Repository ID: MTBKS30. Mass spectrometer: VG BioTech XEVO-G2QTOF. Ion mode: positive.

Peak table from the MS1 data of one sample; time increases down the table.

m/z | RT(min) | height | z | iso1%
493.221 | 3.04 | 8.6e2 | - | -
318.160 | 3.04 | 7.4e2 | - | -
443.224 | 3.04 | 5.8e2 | - | -
130.158 | 3.04 | 5.0e2 | - | -
318.154 | 3.05 | 1.0e3 | - | -
450.109 | 3.05 | 1.3e3 | 1 | 15
493.215 | 3.05 | 7.5e2 | - | -
443.231 | 3.05 | 6.3e2 | 1 | 31
356.112 | 3.05 | 5.1e2 | - | -
596.173 | 3.06 | 6.0e2 | - | -
173.131 | 3.06 | 7.3e2 | - | -
165.053 | 3.06 | 5.8e2 | - | -
450.114 | 3.07 | 9.6e2 | - | -
595.177 | 3.07 | 1.1e3 | - | -
393.062 | 3.07 | 1.0e3 | - | -
658.150 | 3.07 | 5.4e2 | - | -
353.201 | 3.07 | 8.1e2 | - | -
165.046 | 3.07 | 8.0e2 | - | -
145.026 | 3.07 | 5.8e2 | - | -
499.200 | 3.07 | 5.7e2 | - | -
191.143 | 3.07 | 1.4e3 | - | -
595.168 | 3.07 | 9.2e2 | - | -
353.195 | 3.08 | 9.3e2 | - | -
400.164 | 3.08 | 6.5e2 | - | -
145.029 | 3.08 | 5.6e2 | - | -
173.133 | 3.08 | 1.0e3 | - | -
145.086 | 3.08 | 7.2e2 | - | -
400.159 | 3.08 | 6.3e2 | - | -
391.102 | 3.09 | 1.1e3 | - | -
398.203 | 3.09 | 9.1e2 | - | -
181.049 | 3.09 | 9.0e2 | - | -
498.198 | 3.09 | 1.6e3 | - | -
182.090 | 3.10 | 7.9e2 | - | -
559.614 | 3.10 | 1.3e3 | - | -
354.091 | 3.10 | 1.3e3 | - | -
337.095 | 3.10 | 6.4e2 | - | -
658.158 | 3.10 | 6.4e2 | - | -
179.034 | 3.10 | 6.1e2 | - | -
354.097 | 3.11 | 8.2e2 | - | -
191.140 | 3.11 | 5.8e2 | - | -
354.087 | 3.12 | 5.4e2 | - | -
181.050 | 3.12 | 6.3e2 | - | -
219.149 | 3.12 | 1.3e3 | - | -
498.195 | 3.12 | 7.3e2 | - | -
474.260 | 3.15 | 1.4e3 | - | -
295.108 | 3.15 | 6.2e2 | - | -
595.151 | 3.16 | 8.7e2 | - | -
474.271 | 3.16 | 6.3e2 | - | -
419.137 | 3.16 | 6.6e2 | - | -
450.114 | 3.16 | 8.8e2 | - | -
211.096 | 3.16 | 8.0e2 | - | -
197.117 | 3.16 | 5.4e2 | - | -
760.209 | 3.16 | 5.5e2 | - | -
353.083 | 3.16 | 5.4e2 | - | -
164.043 | 3.17 | 8.5e2 | - | -
318.140 | 3.17 | 7.9e2 | - | -
426.235 | 3.17 | 5.3e2 | - | -
402.181 | 3.18 | 8.3e2 | - | -
355.112 | 3.18 | 6.3e2 | 1 | 25
595.155 | 3.18 | 6.9e2 | - | -
355.098 | 3.18 | 1.2e3 | - | -
654.261 | 3.18 | 9.8e2 | 1 | 43
402.187 | 3.19 | 7.0e2 | - | -
787.235 | 3.19 | 8.7e2 | - | -
595.164 | 3.19 | 6.8e2 | - | -
362.121 | 3.20 | 7.8e2 | - | -
787.224 | 3.20 | 6.7e2 | - | -
209.154 | 3.20 | 6.7e2 | - | -
759.209 | 3.20 | 1.0e3 | - | -
370.127 | 3.20 | 8.8e2 | - | -
402.181 | 3.20 | 6.7e2 | - | -
158.961 | 3.20 | 1.1e3 | - | -
227.163 | 3.21 | 6.6e2 | - | -
179.059 | 3.22 | 8.3e2 | - | -
222.077 | 3.22 | 6.3e2 | - | -
370.114 | 3.22 | 5.9e2 | - | -
787.241 | 3.22 | 5.1e2 | - | -
368.109 | 3.22 | 1.2e3 | - | -
186.056 | 3.22 | 5.1e2 | - | -
443.225 | 3.22 | 6.4e2 | - | -
642.295 | 3.22 | 5.9e2 | 1 | 37
422.141 | 3.22 | 5.1e2 | - | -
407.073 | 3.23 | 1.5e3 | 1 | 18
640.277 | 3.23 | 7.0e2 | - | -
440.149 | 3.23 | 7.6e2 | - | -
370.123 | 3.23 | 7.7e2 | 1 | 17
145.028 | 3.23 | 9.0e2 | - | -
222.079 | 3.24 | 5.6e2 | - | -
448.223 | 3.24 | 9.4e2 | - | -
368.103 | 3.24 | 6.6e2 | - | -
606.265 | 3.24 | 1.1e3 | 1 | 43
425.143 | 3.25 | 5.4e2 | - | -
606.275 | 3.25 | 1.4e3 | - | -
457.076 | 3.26 | 8.6e2 | - | -
229.074 | 3.26 | 6.1e2 | - | -
264.118 | 3.26 | 5.1e2 | - | -
631.695 | 3.26 | 7.7e2 | - | -
369.124 | 3.26 | 1.1e3 | - | -
1028.446 | 3.26 | 6.0e2 | - | -
631.701 | 3.27 | 1.2e3 | - | -
